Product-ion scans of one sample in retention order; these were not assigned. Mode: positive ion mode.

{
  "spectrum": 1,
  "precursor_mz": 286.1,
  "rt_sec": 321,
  "data": {"184.1": 8.2,"212.1": 17.3,"268.1": 100.0,"269.1": 16.4,"286.1": 10.6}
}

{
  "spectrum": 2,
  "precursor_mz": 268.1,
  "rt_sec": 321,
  "data": {"184.1": 44.5,"185.1": 16.3,"196.1": 4.3,"212.1": 34.3,"213.1": 4.6,"268.1": 100.0}
}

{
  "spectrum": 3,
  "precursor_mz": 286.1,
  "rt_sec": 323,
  "data": {"184.1": 12.7,"212.1": 15.6,"213.1": 3.8,"268.1": 100.0,"269.1": 14.7,"286.1": 11.1}
}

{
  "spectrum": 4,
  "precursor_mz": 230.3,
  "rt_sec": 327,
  "data": {"71.0": 16.5,"89.0": 7.2,"184.1": 44.4,"196.6": 65.5,"197.1": 14.4,"205.6": 11.4,"212.1": 47.8,"212.2": 28.3,"213.1": 5.6,"230.3": 100.0}
}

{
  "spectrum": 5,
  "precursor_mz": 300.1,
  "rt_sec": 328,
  "data": {"184.1": 5.3,"212.1": 11.3,"268.1": 100.0,"269.1": 16.3,"286.1": 9.1}
}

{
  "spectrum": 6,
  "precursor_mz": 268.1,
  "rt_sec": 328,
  "data": {"156.1": 2.2,"184.1": 69.6,"185.1": 10.3,"212.1": 47.2,"213.1": 5.9,"268.1": 100.0}
}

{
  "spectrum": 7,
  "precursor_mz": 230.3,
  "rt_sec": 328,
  "data": {"71.0": 6.4,"143.0": 5.8,"184.1": 29.4,"196.6": 22.7,"212.1": 25.4,"212.2": 17.2,"230.3": 100.0}
}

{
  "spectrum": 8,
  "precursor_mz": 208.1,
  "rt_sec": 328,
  "data": {"71.0": 21.2,"89.0": 11.8,"184.1": 100.0,"196.6": 20.4}
}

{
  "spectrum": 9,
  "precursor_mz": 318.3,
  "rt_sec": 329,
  "data": {"70.1": 3.3,"88.1": 9.9,"102.1": 8.4,"256.3": 100.0,"257.3": 16.1,"300.3": 6.3,"318.3": 65.4}
}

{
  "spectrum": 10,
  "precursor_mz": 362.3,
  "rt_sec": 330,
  "data": {"88.1": 6.5,"102.1": 6.7,"256.3": 100.0,"257.3": 18.3,"344.3": 9.0,"362.3": 52.2}
}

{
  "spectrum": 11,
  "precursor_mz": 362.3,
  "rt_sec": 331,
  "data": {"88.1": 7.2,"102.1": 8.1,"212.2": 3.1,"256.3": 100.0,"257.3": 21.3,"300.3": 9.8,"344.3": 7.6,"362.3": 63.0}
}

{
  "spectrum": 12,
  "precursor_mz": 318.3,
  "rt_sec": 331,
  "data": {"88.1": 11.4,"102.1": 6.0,"212.2": 82.7,"213.2": 15.6,"230.9": 5.2,"256.2": 4.4,"256.3": 83.1,"257.3": 18.2,"300.3": 4.8,"318.3": 100.0}
}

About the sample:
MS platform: impact
Preparation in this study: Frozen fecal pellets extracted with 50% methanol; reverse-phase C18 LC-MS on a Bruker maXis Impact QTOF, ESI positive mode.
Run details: method: LC-MS C18 positive ESI, maXis Impact; run type: pooled QC
MassIVE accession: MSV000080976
